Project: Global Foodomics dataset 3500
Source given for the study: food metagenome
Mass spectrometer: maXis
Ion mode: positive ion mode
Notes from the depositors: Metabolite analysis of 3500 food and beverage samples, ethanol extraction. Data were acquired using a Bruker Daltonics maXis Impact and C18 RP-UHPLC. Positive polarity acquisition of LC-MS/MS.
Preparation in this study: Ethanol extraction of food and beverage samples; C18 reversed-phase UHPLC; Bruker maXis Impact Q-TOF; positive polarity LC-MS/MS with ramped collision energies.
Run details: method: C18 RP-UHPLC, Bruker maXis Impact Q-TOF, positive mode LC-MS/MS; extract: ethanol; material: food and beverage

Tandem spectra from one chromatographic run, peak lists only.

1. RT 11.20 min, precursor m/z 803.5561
117.0908 / 0.08; 409.2677 / 0.11; 438.2888 / 0.07; 438.7844 / 0.06; 467.3090 / 0.08; 467.8094 / 0.07;
496.3320 / 0.10; 496.8286 / 0.06; 521.3059 / 0.06; 525.3503 / 0.07; 554.3715 / 0.06; 583.3893 / 0.06;
612.4105 / 0.06; 737.5025 / 0.06; 783.5388 / 0.13; 783.8749 / 0.09; 784.2069 / 0.09; 803.5579 / 1.00

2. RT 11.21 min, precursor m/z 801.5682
99.0821 / 0.42; 175.1321 / 0.44; 233.1756 / 0.50; 409.2667 / 0.59; 409.7677 / 0.43; 438.2865 / 1.00;
447.2948 / 0.47; 467.3082 / 0.85; 467.8111 / 0.45; 496.3301 / 0.82; 496.8320 / 0.61; 525.3498 / 0.89;
563.3780 / 0.53; 583.3995 / 0.39; 679.4612 / 0.58; 783.5400 / 0.97; 783.8756 / 0.86; 784.2130 / 0.62

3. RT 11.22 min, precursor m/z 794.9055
117.0901 / 0.96; 157.1054 / 0.47; 157.1236 / 0.45; 175.1341 / 0.76; 186.1247 / 0.58; 380.2488 / 0.46;
389.2484 / 0.43; 409.2682 / 0.61; 409.7681 / 0.52; 438.2877 / 0.65; 447.2943 / 0.80; 467.3113 / 0.97;
496.3331 / 0.62; 525.3545 / 0.71; 563.3740 / 0.58; 621.4243 / 0.44; 679.4625 / 1.00; 737.5065 / 0.53

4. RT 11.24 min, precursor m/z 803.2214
380.2474 / 0.06; 409.2671 / 0.10; 438.2892 / 0.12; 447.2941 / 0.07; 467.3120 / 0.07; 496.3286 / 0.11;
496.8309 / 0.07; 505.3358 / 0.08; 525.3516 / 0.09; 525.8536 / 0.06; 554.3726 / 0.07; 583.3903 / 0.08;
737.5111 / 0.06; 783.5451 / 0.07; 783.8761 / 0.12; 784.2055 / 0.06; 784.5414 / 0.05; 803.2193 / 1.00

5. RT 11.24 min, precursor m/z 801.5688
380.2482 / 0.65; 409.2620 / 0.54; 438.2895 / 0.91; 438.7905 / 0.51; 447.2967 / 0.77; 467.3084 / 1.00;
467.8098 / 0.64; 496.3314 / 0.91; 505.3285 / 0.48; 525.3486 / 0.68; 554.3730 / 0.58; 554.8760 / 0.65;
583.3882 / 0.46; 621.4216 / 0.54; 679.4617 / 0.44; 737.5034 / 0.63; 783.8812 / 0.74; 795.5407 / 0.59

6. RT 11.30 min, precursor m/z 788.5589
108.0847 / 0.11; 115.0751 / 0.08; 117.0917 / 0.08; 157.1209 / 0.07; 175.1314 / 0.11; 186.1234 / 0.08;
389.2442 / 0.05; 447.2921 / 0.05; 563.3792 / 0.09; 621.4253 / 0.06; 679.4507 / 0.08; 737.4968 / 0.05;
784.2087 / 0.13; 784.5408 / 0.53; 784.8767 / 1.00; 785.2099 / 0.43; 785.5430 / 0.15; 785.8766 / 0.08

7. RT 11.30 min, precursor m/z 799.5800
117.0907 / 0.42; 186.1245 / 0.53; 380.2447 / 0.65; 389.2498 / 0.50; 409.2662 / 0.81; 409.7688 / 0.48;
438.2881 / 0.80; 447.2925 / 0.44; 467.3086 / 1.00; 467.8076 / 0.58; 496.3279 / 0.95; 496.8339 / 0.60;
525.3502 / 0.71; 525.8505 / 0.42; 554.3698 / 0.61; 554.8715 / 0.44; 583.3942 / 0.46; 795.5417 / 0.43

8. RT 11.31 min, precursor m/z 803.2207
117.0897 / 0.04; 380.2460 / 0.05; 389.2461 / 0.05; 409.2641 / 0.09; 438.2883 / 0.11; 438.7895 / 0.05;
447.2902 / 0.05; 467.3084 / 0.11; 467.8091 / 0.05; 496.3336 / 0.09; 496.8325 / 0.05; 505.3341 / 0.07;
525.3503 / 0.08; 554.3712 / 0.09; 583.3911 / 0.05; 679.4647 / 0.04; 795.5425 / 0.07; 803.2198 / 1.00

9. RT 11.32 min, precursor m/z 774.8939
115.0748 / 0.45; 117.0907 / 0.69; 175.1324 / 0.64; 380.2459 / 0.61; 409.2674 / 0.63; 438.2850 / 0.74;
438.7910 / 0.39; 447.2924 / 0.58; 467.3080 / 1.00; 496.3286 / 0.75; 505.3351 / 0.53; 525.3488 / 0.65;
554.3682 / 0.50; 554.8727 / 0.42; 592.5663 / 0.82; 593.5731 / 0.39; 621.4191 / 0.47; 737.4981 / 0.48

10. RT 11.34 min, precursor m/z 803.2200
117.0901 / 0.06; 186.1239 / 0.05; 409.2668 / 0.09; 438.2859 / 0.09; 438.7889 / 0.06; 447.2924 / 0.06;
467.3082 / 0.14; 496.3284 / 0.11; 496.8311 / 0.06; 505.3357 / 0.05; 525.3494 / 0.10; 525.8536 / 0.05;
554.3708 / 0.08; 583.3919 / 0.07; 679.4608 / 0.06; 737.4984 / 0.06; 795.5453 / 0.06; 803.2194 / 1.00

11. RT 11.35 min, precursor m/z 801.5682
117.0913 / 0.47; 380.2470 / 0.55; 389.2482 / 0.52; 409.2666 / 0.72; 438.2872 / 0.65; 438.7915 / 0.42;
467.3074 / 0.96; 467.8101 / 0.58; 496.3277 / 1.00; 496.8318 / 0.56; 525.3489 / 0.74; 525.8506 / 0.46;
554.3731 / 0.54; 563.3752 / 0.45; 583.3973 / 0.46; 679.4615 / 0.60; 737.5042 / 0.43; 795.5431 / 0.52

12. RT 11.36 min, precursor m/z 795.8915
117.0902 / 0.66; 175.1326 / 0.61; 186.1244 / 0.55; 380.2481 / 0.54; 389.2509 / 0.46; 409.2662 / 0.84;
438.2892 / 1.00; 447.2937 / 0.58; 467.3101 / 0.91; 496.3277 / 0.88; 505.3336 / 0.56; 525.3505 / 0.83;
554.3732 / 0.73; 563.3768 / 0.51; 583.3937 / 0.58; 612.4136 / 0.54; 621.4178 / 0.51; 737.4999 / 0.48

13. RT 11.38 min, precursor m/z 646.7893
117.0891 / 0.54; 186.1252 / 0.65; 371.2410 / 0.48; 380.2487 / 0.51; 380.7545 / 0.73; 389.2426 / 0.63;
409.7665 / 0.52; 438.2825 / 0.81; 447.2934 / 0.70; 448.2933 / 0.64; 496.3357 / 0.61; 505.3362 / 0.67;
525.3501 / 0.63; 563.3828 / 1.00

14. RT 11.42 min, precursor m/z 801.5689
117.0902 / 0.40; 175.1327 / 0.40; 380.2453 / 0.42; 409.2659 / 0.67; 438.2879 / 0.81; 438.7880 / 0.39;
447.2937 / 0.49; 467.3078 / 1.00; 467.8109 / 0.46; 496.3302 / 0.78; 505.3372 / 0.38; 525.3501 / 0.76;
525.8524 / 0.41; 554.3721 / 0.69; 554.8759 / 0.44; 679.4635 / 0.38; 737.5040 / 0.49; 795.5412 / 0.63

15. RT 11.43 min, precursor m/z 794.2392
117.0904 / 0.69; 175.1339 / 0.55; 186.1253 / 0.50; 233.1736 / 0.42; 380.2443 / 0.63; 389.2545 / 0.45;
409.2673 / 0.77; 438.2870 / 1.00; 438.7894 / 0.69; 447.2913 / 0.72; 467.3112 / 0.85; 467.8081 / 0.57;
496.3313 / 0.78; 505.3344 / 0.48; 525.3508 / 0.81; 554.3712 / 0.67; 563.3748 / 0.47; 737.5005 / 0.49

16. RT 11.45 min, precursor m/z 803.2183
380.2467 / 0.06; 409.2676 / 0.08; 438.2871 / 0.10; 447.2917 / 0.05; 467.3097 / 0.10; 467.8112 / 0.05;
496.3298 / 0.09; 496.8310 / 0.05; 525.3516 / 0.08; 554.3705 / 0.07; 554.8739 / 0.05; 583.3914 / 0.05;
583.8937 / 0.05; 612.4141 / 0.05; 679.4619 / 0.05; 737.5024 / 0.06; 795.5419 / 0.06; 803.2187 / 1.00

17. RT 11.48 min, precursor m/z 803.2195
186.1234 / 0.04; 380.2458 / 0.05; 409.2672 / 0.09; 438.2883 / 0.09; 447.2935 / 0.04; 467.3080 / 0.11;
467.8086 / 0.04; 496.3291 / 0.10; 496.8312 / 0.06; 525.3498 / 0.08; 525.8530 / 0.05; 554.3716 / 0.07;
583.3934 / 0.05; 612.4137 / 0.05; 679.4602 / 0.04; 737.5027 / 0.06; 795.5450 / 0.06; 803.2201 / 1.00

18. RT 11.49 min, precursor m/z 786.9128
99.0804 / 0.04; 108.0860 / 0.09; 115.0746 / 0.05; 117.0907 / 0.09; 137.1084 / 0.07; 157.1235 / 0.04;
166.1270 / 0.05; 175.1327 / 0.10; 195.1506 / 0.04; 233.1754 / 0.06; 447.2908 / 0.04; 505.3357 / 0.04;
783.5371 / 0.73; 783.8718 / 1.00; 784.2076 / 0.80; 784.5410 / 0.36; 784.8742 / 0.15; 785.2061 / 0.04

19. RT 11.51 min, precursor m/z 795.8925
117.0904 / 0.56; 175.1320 / 0.44; 380.2447 / 0.50; 389.2524 / 0.38; 409.2671 / 0.73; 438.2879 / 1.00;
447.2939 / 0.59; 467.3088 / 0.91; 467.8097 / 0.43; 496.3296 / 0.88; 496.8305 / 0.40; 505.3331 / 0.50;
525.3503 / 0.72; 554.3719 / 0.61; 563.3755 / 0.42; 583.3947 / 0.51; 621.4185 / 0.41; 737.5032 / 0.43

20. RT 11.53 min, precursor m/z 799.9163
117.0908 / 0.42; 380.2460 / 0.55; 409.2673 / 0.73; 438.2880 / 0.92; 438.7897 / 0.43; 447.2936 / 0.54;
467.3082 / 1.00; 467.8105 / 0.51; 496.3296 / 0.91; 496.8312 / 0.58; 525.3503 / 0.88; 525.8528 / 0.55;
554.3710 / 0.61; 554.8711 / 0.43; 583.3916 / 0.51; 679.4582 / 0.43; 737.5023 / 0.46; 795.5430 / 0.50

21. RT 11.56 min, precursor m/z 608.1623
203.0959 / 0.08; 209.0254 / 0.06; 307.1089 / 0.06; 365.1507 / 0.06; 380.2464 / 0.09; 389.2502 / 0.07;
409.2699 / 0.07; 409.7713 / 0.06; 438.2871 / 0.11; 438.7922 / 0.12; 467.3074 / 0.13; 467.8052 / 0.07;
496.3306 / 0.08; 496.8306 / 0.10; 554.3743 / 0.07; 563.3860 / 0.06; 583.8957 / 0.07; 608.1625 / 1.00

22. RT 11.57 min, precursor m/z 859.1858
307.2613 / 0.03; 438.2840 / 0.02; 554.3622 / 0.03; 802.8845 / 0.71; 803.2208 / 1.00; 803.4288 / 0.02;
803.5549 / 0.69; 803.8868 / 0.37; 804.2214 / 0.15; 804.5574 / 0.05; 804.8843 / 0.04

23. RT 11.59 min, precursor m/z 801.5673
117.0903 / 0.45; 380.2455 / 0.50; 409.2672 / 0.69; 438.2874 / 0.98; 447.2918 / 0.56; 467.3085 / 1.00;
467.8115 / 0.49; 496.3286 / 0.98; 496.8336 / 0.48; 525.3494 / 0.88; 525.8530 / 0.50; 554.3716 / 0.62;
563.3781 / 0.47; 583.3902 / 0.47; 621.4185 / 0.47; 679.4602 / 0.50; 737.5034 / 0.56; 795.5452 / 0.64

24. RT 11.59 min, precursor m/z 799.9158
380.2461 / 0.42; 389.2506 / 0.41; 409.2673 / 0.68; 438.2876 / 0.92; 438.7893 / 0.41; 447.2921 / 0.49;
467.3083 / 1.00; 467.8105 / 0.51; 496.3303 / 0.98; 496.8312 / 0.49; 525.3502 / 0.77; 525.8510 / 0.48;
554.3710 / 0.68; 554.8712 / 0.42; 583.3917 / 0.53; 679.4604 / 0.43; 737.5021 / 0.45; 795.5435 / 0.46

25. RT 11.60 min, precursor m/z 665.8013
117.0901 / 0.49; 175.1334 / 0.44; 215.1495 / 0.47; 313.1963 / 0.50; 380.2493 / 0.48; 389.2486 / 0.57;
409.2669 / 0.66; 447.2985 / 0.54; 496.3295 / 0.57; 496.8396 / 0.51; 505.3417 / 1.00; 525.3486 / 0.47;
663.4838 / 0.44

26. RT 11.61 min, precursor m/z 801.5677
117.0910 / 0.47; 380.2462 / 0.51; 409.2664 / 0.78; 438.2876 / 0.86; 438.7895 / 0.45; 447.2923 / 0.48;
467.3085 / 1.00; 467.8113 / 0.54; 496.3307 / 0.98; 496.8311 / 0.51; 505.3344 / 0.47; 525.3513 / 0.89;
525.8524 / 0.46; 554.3716 / 0.75; 583.3911 / 0.62; 679.4597 / 0.49; 737.5050 / 0.51; 795.5443 / 0.52

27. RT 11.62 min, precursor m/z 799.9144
380.2451 / 0.55; 409.2670 / 0.71; 438.2879 / 0.93; 438.7885 / 0.53; 447.2948 / 0.43; 467.3087 / 1.00;
467.8101 / 0.62; 496.3286 / 0.96; 496.8319 / 0.58; 505.3365 / 0.41; 525.3506 / 0.91; 525.8519 / 0.54;
554.3721 / 0.64; 554.8744 / 0.46; 583.3925 / 0.63; 679.4614 / 0.48; 737.5025 / 0.49; 795.5449 / 0.59

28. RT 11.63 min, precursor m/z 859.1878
307.2622 / 0.02; 802.8858 / 0.79; 803.2195 / 1.00; 803.5530 / 0.69; 803.8883 / 0.43; 804.2197 / 0.15;
804.5538 / 0.06; 804.8959 / 0.02

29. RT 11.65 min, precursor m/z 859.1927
307.2654 / 0.04; 467.3065 / 0.02; 802.7827 / 0.02; 802.8864 / 0.83; 803.2197 / 1.00; 803.5555 / 0.69;
803.7637 / 0.02; 803.8911 / 0.36; 804.2226 / 0.17; 804.5631 / 0.06

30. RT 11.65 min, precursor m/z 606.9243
155.0739 / 0.48; 232.1141 / 0.84; 351.2195 / 0.60; 380.2448 / 0.45; 389.2515 / 0.90; 409.2688 / 1.00;
409.7801 / 0.68; 437.2821 / 0.54; 438.2883 / 0.93; 447.2841 / 0.48; 467.3054 / 0.85; 467.8126 / 0.61;
496.3225 / 0.49; 505.3341 / 0.64; 525.3585 / 0.83; 554.3676 / 0.99; 555.3764 / 0.50; 583.3615 / 0.49

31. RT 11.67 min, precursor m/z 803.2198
380.2456 / 0.04; 409.2663 / 0.06; 438.2875 / 0.08; 447.2930 / 0.04; 467.3086 / 0.08; 467.8096 / 0.04;
496.3295 / 0.08; 496.8314 / 0.04; 505.3354 / 0.04; 525.3509 / 0.07; 525.8539 / 0.04; 554.3704 / 0.06;
554.8733 / 0.04; 583.3928 / 0.05; 679.4614 / 0.04; 737.5029 / 0.04; 795.5439 / 0.05; 803.2202 / 1.00

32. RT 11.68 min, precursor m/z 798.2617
380.2442 / 0.42; 389.2516 / 0.41; 409.2671 / 0.74; 438.2878 / 0.96; 438.7897 / 0.40; 447.2927 / 0.46;
467.3085 / 1.00; 467.8118 / 0.46; 496.3293 / 0.85; 496.8310 / 0.45; 525.3508 / 0.76; 525.8525 / 0.41;
554.3716 / 0.68; 554.8727 / 0.38; 583.3937 / 0.48; 612.4136 / 0.41; 737.5022 / 0.40; 795.5434 / 0.47

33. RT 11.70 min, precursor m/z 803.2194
380.2455 / 0.04; 409.2665 / 0.06; 438.2868 / 0.07; 447.2926 / 0.04; 467.3084 / 0.08; 467.8091 / 0.04;
496.3288 / 0.09; 496.8309 / 0.04; 525.3501 / 0.08; 525.8514 / 0.04; 554.3724 / 0.06; 554.8734 / 0.04;
583.3915 / 0.05; 612.4130 / 0.04; 679.4612 / 0.04; 737.5021 / 0.04; 795.5430 / 0.05; 803.2195 / 1.00

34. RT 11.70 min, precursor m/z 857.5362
409.2682 / 0.02; 525.3489 / 0.03; 802.8837 / 0.83; 803.2200 / 1.00; 803.3675 / 0.03; 803.5528 / 0.70;
803.8889 / 0.32; 804.2228 / 0.20; 804.5597 / 0.06

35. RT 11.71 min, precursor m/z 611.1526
209.0310 / 0.08; 249.0641 / 0.06; 307.0847 / 0.04; 447.2941 / 0.04; 467.3130 / 0.04; 496.3348 / 0.05;
583.8925 / 0.05; 607.9103 / 0.40; 608.1611 / 1.00; 608.4155 / 0.55; 608.6661 / 0.37; 608.9127 / 0.16;
609.1478 / 0.04

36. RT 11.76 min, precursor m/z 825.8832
307.2604 / 0.05; 679.4667 / 0.03; 802.8832 / 0.62; 803.2185 / 1.00; 803.4526 / 0.02; 803.5509 / 0.63;
803.8906 / 0.36; 804.2231 / 0.18; 804.5612 / 0.09; 804.8981 / 0.04; 822.2341 / 0.14; 822.3398 / 0.02;
822.5682 / 0.16; 822.9040 / 0.24; 823.2318 / 0.15; 823.3252 / 0.02; 823.5757 / 0.07; 823.9138 / 0.04

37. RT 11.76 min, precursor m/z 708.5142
495.2649 / 0.66; 496.2716 / 0.23; 551.3265 / 0.91; 552.3333 / 0.32; 553.3370 / 0.09; 607.3907 / 1.00;
608.3928 / 0.37; 609.3934 / 0.06; 663.4567 / 0.95; 664.4559 / 0.45; 665.4564 / 0.05

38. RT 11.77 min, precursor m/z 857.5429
200.2385 / 0.02; 307.2609 / 0.04; 467.8083 / 0.02; 496.3300 / 0.02; 802.8855 / 0.80; 803.2192 / 1.00;
803.3397 / 0.02; 803.5532 / 0.73; 803.8864 / 0.36; 804.2239 / 0.14; 804.5541 / 0.05

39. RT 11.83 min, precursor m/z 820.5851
117.0892 / 0.08; 175.1328 / 0.10; 186.1212 / 0.08; 233.1734 / 0.07; 438.7899 / 0.10; 439.2982 / 0.08;
447.2958 / 0.07; 467.3085 / 0.10; 496.3270 / 0.12; 525.3437 / 0.07; 583.3938 / 0.07; 737.5001 / 0.12;
795.5428 / 0.09; 802.8865 / 0.78; 803.2184 / 1.00; 803.5524 / 0.64; 803.8894 / 0.27; 804.2213 / 0.10

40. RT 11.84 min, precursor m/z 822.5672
117.0907 / 0.07; 186.1243 / 0.08; 380.2445 / 0.05; 409.2670 / 0.07; 438.2793 / 0.07; 447.2910 / 0.06;
467.3179 / 0.06; 496.3242 / 0.05; 525.3484 / 0.07; 554.3700 / 0.07; 612.4091 / 0.05; 802.7657 / 0.04;
802.8859 / 0.63; 803.2208 / 1.00; 803.5560 / 0.63; 803.8851 / 0.31; 804.2253 / 0.17; 822.5663 / 0.75

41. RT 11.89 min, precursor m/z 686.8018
117.0911 / 0.07; 175.1301 / 0.05; 186.1224 / 0.04; 351.2234 / 0.04; 380.2509 / 0.04; 389.2511 / 0.05;
409.2639 / 0.04; 438.2914 / 0.08; 447.2901 / 0.05; 467.3132 / 0.06; 496.3295 / 0.05; 505.3325 / 0.07;
525.3572 / 0.07; 525.8522 / 0.03; 563.3677 / 0.05; 621.4294 / 0.05; 679.4686 / 0.04; 686.7999 / 1.00

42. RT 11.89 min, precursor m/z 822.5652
186.1232 / 0.07; 409.2700 / 0.09; 438.2902 / 0.07; 438.7926 / 0.05; 447.2886 / 0.06; 467.3048 / 0.08;
496.3258 / 0.10; 525.3512 / 0.11; 554.3692 / 0.11; 583.8931 / 0.06; 612.4263 / 0.08; 795.5522 / 0.06;
802.8867 / 0.52; 803.2181 / 0.63; 803.5542 / 0.36; 803.8867 / 0.20; 804.2177 / 0.09; 822.5677 / 1.00

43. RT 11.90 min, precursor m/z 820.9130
273.1879 / 0.13; 380.2470 / 0.14; 409.2645 / 0.14; 438.2823 / 0.22; 447.2922 / 0.16; 467.3069 / 0.23;
496.3279 / 0.25; 525.3476 / 0.32; 525.8575 / 0.14; 554.3687 / 0.19; 583.3915 / 0.16; 583.9037 / 0.18;
737.5003 / 0.14; 795.5432 / 0.15; 802.8833 / 0.85; 803.2195 / 1.00; 803.5532 / 0.59; 803.8873 / 0.38

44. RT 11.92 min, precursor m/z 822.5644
409.2705 / 0.08; 438.2868 / 0.10; 467.3091 / 0.11; 467.8088 / 0.05; 496.3280 / 0.10; 496.8284 / 0.05;
525.3511 / 0.09; 525.8464 / 0.05; 554.3693 / 0.06; 583.3909 / 0.06; 583.8907 / 0.05; 679.4603 / 0.05;
802.8845 / 0.37; 803.2208 / 0.37; 803.5539 / 0.26; 803.8910 / 0.13; 804.2258 / 0.06; 822.5673 / 1.00

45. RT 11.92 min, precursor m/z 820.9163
117.0904 / 0.17; 186.1242 / 0.15; 380.2457 / 0.22; 389.2510 / 0.14; 409.2675 / 0.23; 438.2859 / 0.31;
438.7882 / 0.15; 467.3119 / 0.21; 496.3310 / 0.30; 525.3510 / 0.26; 554.3687 / 0.17; 621.4240 / 0.18;
737.5005 / 0.20; 795.5467 / 0.15; 802.8865 / 0.75; 803.2203 / 1.00; 803.5585 / 0.59; 803.8887 / 0.23

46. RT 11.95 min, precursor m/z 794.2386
117.0905 / 0.48; 175.1339 / 0.49; 186.1232 / 0.49; 233.1742 / 0.41; 380.2464 / 0.56; 389.2523 / 0.47;
409.2666 / 0.73; 438.2875 / 0.93; 447.2932 / 0.58; 467.3087 / 1.00; 496.3327 / 0.69; 496.8330 / 0.46;
525.3499 / 0.85; 525.8488 / 0.40; 554.3689 / 0.60; 583.3910 / 0.40; 621.4197 / 0.40; 679.4594 / 0.40

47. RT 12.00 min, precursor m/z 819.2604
175.1325 / 0.46; 380.2450 / 0.87; 409.2675 / 0.67; 438.2837 / 0.76; 438.7902 / 0.49; 447.2936 / 0.55;
467.3089 / 1.00; 467.8108 / 0.74; 496.3273 / 1.00; 525.3500 / 0.70; 525.8546 / 0.45; 554.3730 / 0.54;
583.3913 / 0.61; 583.8920 / 0.45; 612.4155 / 0.50; 679.4595 / 0.43; 737.5004 / 0.59; 795.5470 / 0.45

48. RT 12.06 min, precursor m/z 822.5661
117.0901 / 0.05; 380.2468 / 0.05; 409.2666 / 0.07; 438.2884 / 0.10; 438.7888 / 0.05; 447.2914 / 0.05;
467.3073 / 0.10; 467.8067 / 0.04; 496.3298 / 0.09; 496.8314 / 0.05; 525.3541 / 0.07; 554.3712 / 0.06;
554.8752 / 0.05; 583.3918 / 0.05; 795.5438 / 0.05; 802.8853 / 0.04; 803.2220 / 0.07; 822.5663 / 1.00

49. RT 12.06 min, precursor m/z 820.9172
117.0903 / 0.43; 175.1337 / 0.40; 409.2668 / 0.58; 438.2885 / 1.00; 438.7874 / 0.41; 447.2920 / 0.52;
467.3087 / 0.93; 467.8085 / 0.48; 496.3288 / 0.79; 496.8277 / 0.59; 525.3486 / 0.84; 525.8518 / 0.40;
554.3743 / 0.90; 554.8740 / 0.49; 583.3918 / 0.79; 612.4142 / 0.43; 795.5425 / 0.57; 803.2180 / 0.51

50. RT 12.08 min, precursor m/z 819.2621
117.0900 / 0.32; 380.2466 / 0.48; 409.2680 / 0.73; 438.2867 / 0.81; 438.7903 / 0.39; 447.2923 / 0.41;
467.3075 / 0.91; 467.8107 / 0.42; 496.3290 / 0.84; 496.8297 / 0.41; 505.3343 / 0.38; 525.3522 / 1.00;
525.8513 / 0.39; 554.3719 / 0.66; 554.8753 / 0.41; 583.3911 / 0.46; 737.5032 / 0.36; 795.5476 / 0.40

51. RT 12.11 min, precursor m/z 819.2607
117.0903 / 0.40; 186.1243 / 0.52; 409.2652 / 0.77; 409.7677 / 0.48; 438.2851 / 0.80; 438.7903 / 0.41;
447.2914 / 0.42; 467.3082 / 1.00; 496.3311 / 0.84; 496.8307 / 0.48; 525.3527 / 0.74; 525.8529 / 0.56;
554.3723 / 0.71; 554.8734 / 0.46; 583.3930 / 0.51; 612.4128 / 0.45; 737.5064 / 0.45; 795.5414 / 0.51

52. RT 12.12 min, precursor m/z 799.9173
175.1316 / 0.44; 186.1250 / 0.40; 380.2455 / 0.65; 409.2683 / 0.56; 438.2894 / 1.00; 438.7849 / 0.48;
447.2923 / 0.40; 467.3091 / 0.92; 467.8098 / 0.46; 496.3305 / 0.72; 496.8353 / 0.50; 525.3512 / 0.62;
525.8501 / 0.44; 554.3706 / 0.73; 583.3891 / 0.50; 679.4677 / 0.41; 737.5075 / 0.56; 795.5436 / 0.44

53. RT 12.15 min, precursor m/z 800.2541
117.0917 / 0.41; 389.2523 / 0.36; 409.2729 / 0.35; 438.2879 / 1.00; 438.7898 / 0.39; 447.2910 / 0.43;
467.3103 / 0.68; 467.8161 / 0.34; 496.3299 / 0.94; 496.8296 / 0.42; 525.3483 / 0.50; 525.8513 / 0.43;
554.3737 / 0.70; 554.8705 / 0.33; 583.3948 / 0.37; 612.4112 / 0.33; 621.4191 / 0.33; 795.5476 / 0.42

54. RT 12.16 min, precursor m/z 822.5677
380.2466 / 0.05; 409.2659 / 0.07; 438.2862 / 0.07; 438.7874 / 0.04; 447.2931 / 0.04; 467.3087 / 0.08;
467.8105 / 0.04; 496.3303 / 0.07; 496.8329 / 0.04; 525.3489 / 0.07; 525.8525 / 0.04; 554.3727 / 0.07;
554.8748 / 0.04; 583.3897 / 0.05; 612.4125 / 0.04; 737.5018 / 0.04; 795.5436 / 0.04; 822.5670 / 1.00

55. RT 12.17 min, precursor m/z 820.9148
117.0902 / 0.41; 380.2462 / 0.47; 409.2673 / 0.73; 438.2870 / 0.95; 438.7892 / 0.50; 467.3093 / 0.99;
467.8084 / 0.59; 496.3296 / 1.00; 496.8292 / 0.42; 525.3497 / 0.95; 525.8529 / 0.46; 554.3735 / 0.63;
554.8726 / 0.48; 583.3920 / 0.60; 612.4138 / 0.51; 679.4611 / 0.47; 737.5040 / 0.48; 795.5440 / 0.52

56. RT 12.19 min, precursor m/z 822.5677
380.2440 / 0.04; 409.2669 / 0.06; 438.2864 / 0.08; 447.2932 / 0.04; 467.3094 / 0.09; 467.8102 / 0.04;
496.3297 / 0.08; 496.8315 / 0.05; 525.3500 / 0.08; 525.8514 / 0.05; 554.3716 / 0.06; 554.8724 / 0.04;
583.3925 / 0.06; 583.8958 / 0.04; 612.4094 / 0.04; 737.5065 / 0.04; 795.5438 / 0.04; 822.5672 / 1.00

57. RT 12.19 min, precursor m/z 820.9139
380.2440 / 0.45; 409.2675 / 0.67; 438.2877 / 0.97; 438.7886 / 0.52; 447.2941 / 0.45; 467.3091 / 1.00;
467.8102 / 0.44; 496.3284 / 0.95; 496.8309 / 0.59; 525.3503 / 0.97; 525.8522 / 0.50; 554.3700 / 0.64;
554.8745 / 0.58; 583.3923 / 0.49; 612.4141 / 0.52; 641.4348 / 0.43; 737.5041 / 0.45; 795.5452 / 0.51

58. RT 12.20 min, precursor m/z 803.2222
175.1315 / 0.05; 380.2494 / 0.04; 409.2669 / 0.06; 438.2881 / 0.07; 447.2943 / 0.04; 467.3079 / 0.04;
496.3315 / 0.07; 496.8359 / 0.04; 505.3313 / 0.04; 525.3529 / 0.05; 554.3724 / 0.07; 554.8718 / 0.05;
563.3723 / 0.04; 583.3962 / 0.04; 612.4119 / 0.03; 679.4564 / 0.04; 795.5362 / 0.04; 803.2200 / 1.00

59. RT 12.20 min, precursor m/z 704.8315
351.2343 / 0.64; 352.2293 / 0.59; 409.2610 / 0.95; 438.2918 / 1.00; 447.2905 / 0.65; 466.3017 / 0.51;
467.3071 / 0.66; 505.3401 / 0.61; 525.3503 / 0.75; 554.3703 / 0.93; 554.8725 / 0.51; 563.3765 / 0.68;
621.4228 / 0.83; 679.4543 / 0.80; 680.4618 / 0.63

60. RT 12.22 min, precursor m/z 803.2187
117.0905 / 0.05; 175.1313 / 0.05; 380.2452 / 0.05; 409.2664 / 0.06; 409.7648 / 0.05; 438.2888 / 0.08;
447.2946 / 0.05; 467.3091 / 0.10; 467.8111 / 0.04; 496.3318 / 0.06; 505.3368 / 0.05; 525.3489 / 0.06;
554.3751 / 0.07; 563.3779 / 0.05; 679.4627 / 0.05; 737.4981 / 0.04; 795.5377 / 0.06; 803.2197 / 1.00

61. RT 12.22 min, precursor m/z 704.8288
313.2008 / 0.51; 351.2253 / 0.74; 371.2277 / 0.40; 371.7457 / 0.53; 380.2455 / 0.89; 389.2537 / 0.89;
409.2637 / 0.78; 429.2827 / 0.42; 438.2842 / 0.73; 447.2995 / 0.92; 467.3086 / 0.68; 495.3179 / 0.51;
525.3526 / 1.00; 621.4180 / 0.43; 679.4543 / 0.63; 680.4551 / 0.42

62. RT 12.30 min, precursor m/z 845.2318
307.2610 / 0.07; 308.2687 / 0.02; 822.2316 / 0.73; 822.5654 / 1.00; 822.9005 / 0.66; 823.0782 / 0.02;
823.1287 / 0.02; 823.2363 / 0.34; 823.5695 / 0.12; 823.9121 / 0.06; 841.5642 / 0.03; 841.9147 / 0.05;
842.2280 / 0.04; 842.5544 / 0.03

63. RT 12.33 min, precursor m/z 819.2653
117.0906 / 0.37; 380.2451 / 0.48; 409.2675 / 0.80; 438.2880 / 1.00; 438.7896 / 0.40; 447.2923 / 0.40;
467.3089 / 0.96; 467.8117 / 0.59; 496.3285 / 0.96; 496.8314 / 0.53; 525.3516 / 0.95; 525.8525 / 0.56;
554.3717 / 0.84; 554.8730 / 0.49; 583.3922 / 0.60; 583.8918 / 0.42; 612.4136 / 0.52; 795.5452 / 0.42

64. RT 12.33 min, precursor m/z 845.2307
307.2624 / 0.04; 308.2715 / 0.03; 554.3760 / 0.03; 803.5638 / 0.02; 822.2311 / 0.75; 822.5687 / 1.00;
822.9008 / 0.95; 823.2397 / 0.45; 823.5679 / 0.16; 823.9114 / 0.07; 824.2372 / 0.03; 841.5861 / 0.05;
841.9026 / 0.04; 842.5930 / 0.05; 843.5043 / 0.02

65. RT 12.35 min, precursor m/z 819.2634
380.2463 / 0.48; 409.2672 / 0.69; 438.2876 / 0.91; 438.7882 / 0.43; 447.2920 / 0.40; 467.3083 / 0.95;
467.8108 / 0.45; 496.3297 / 1.00; 496.8328 / 0.52; 525.3511 / 0.91; 525.8531 / 0.47; 554.3712 / 0.74;
554.8729 / 0.43; 583.3917 / 0.72; 583.8940 / 0.43; 612.4139 / 0.50; 737.5042 / 0.41; 795.5468 / 0.47

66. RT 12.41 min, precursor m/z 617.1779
117.0904 / 0.25; 380.2469 / 0.28; 389.2501 / 0.29; 393.9734 / 0.16; 409.2726 / 0.28; 415.9729 / 0.19;
438.2864 / 0.57; 455.9896 / 0.21; 467.3204 / 0.24; 467.8090 / 0.17; 475.9896 / 0.19; 477.9931 / 0.33;
496.3267 / 0.27; 505.3314 / 0.17; 525.3469 / 0.40; 540.0079 / 1.00; 554.8653 / 0.18; 558.0108 / 0.35

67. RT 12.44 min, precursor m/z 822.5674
380.2459 / 0.04; 409.2673 / 0.06; 438.2880 / 0.07; 438.7905 / 0.03; 447.2925 / 0.03; 467.3080 / 0.08;
467.8116 / 0.04; 496.3295 / 0.08; 496.8326 / 0.04; 525.3505 / 0.07; 525.8528 / 0.04; 554.3723 / 0.06;
554.8732 / 0.04; 583.3918 / 0.05; 612.4142 / 0.03; 737.5032 / 0.03; 795.5485 / 0.04; 822.5678 / 1.00

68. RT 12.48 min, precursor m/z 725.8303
351.2269 / 0.05; 525.3570 / 0.04; 612.4031 / 0.05; 621.4194 / 0.04; 725.8281 / 1.00

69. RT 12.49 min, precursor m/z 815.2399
117.0904 / 0.66; 175.1326 / 0.48; 380.2444 / 0.59; 409.2655 / 0.99; 438.2881 / 0.97; 447.2931 / 0.54;
467.3093 / 1.00; 467.8112 / 0.43; 496.3294 / 0.95; 496.8304 / 0.66; 505.3344 / 0.51; 525.3495 / 0.91;
554.3705 / 0.53; 583.3914 / 0.62; 612.4144 / 0.42; 679.4603 / 0.49; 737.5037 / 0.49; 795.5471 / 0.49

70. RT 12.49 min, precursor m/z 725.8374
351.2189 / 0.05; 409.2727 / 0.08; 438.2866 / 0.07; 447.2941 / 0.08; 467.3068 / 0.06; 496.3260 / 0.06;
612.4202 / 0.07; 621.4110 / 0.06; 680.4641 / 0.05; 685.4311 / 0.05; 725.8321 / 1.00

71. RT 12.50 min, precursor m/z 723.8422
380.7585 / 0.68; 409.2625 / 0.89; 409.7649 / 0.72; 438.2913 / 0.90; 447.2886 / 0.81; 467.3072 / 1.00;
525.3525 / 0.90; 679.4640 / 0.90

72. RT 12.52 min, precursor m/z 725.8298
342.2162 / 0.03; 380.2434 / 0.04; 409.7652 / 0.04; 438.2922 / 0.03; 438.7789 / 0.03; 447.3057 / 0.03;
467.3075 / 0.05; 467.8098 / 0.04; 563.3630 / 0.03; 679.4589 / 0.03; 725.8297 / 1.00

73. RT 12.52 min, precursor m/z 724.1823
438.2885 / 0.96; 438.7932 / 0.61; 447.2902 / 0.71; 467.3121 / 0.96; 496.3182 / 0.85; 554.3680 / 0.79;
583.3970 / 0.55; 679.4655 / 1.00

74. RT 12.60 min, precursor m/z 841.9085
186.1252 / 0.05; 307.2611 / 0.07; 409.2679 / 0.05; 409.7713 / 0.05; 438.2827 / 0.10; 496.3307 / 0.09;
496.8256 / 0.05; 497.3306 / 0.05; 525.3519 / 0.09; 554.3720 / 0.12; 583.3773 / 0.05; 583.8932 / 0.05;
822.2310 / 0.72; 822.5663 / 1.00; 822.9012 / 0.56; 823.2342 / 0.33; 823.5708 / 0.19; 841.9133 / 0.79
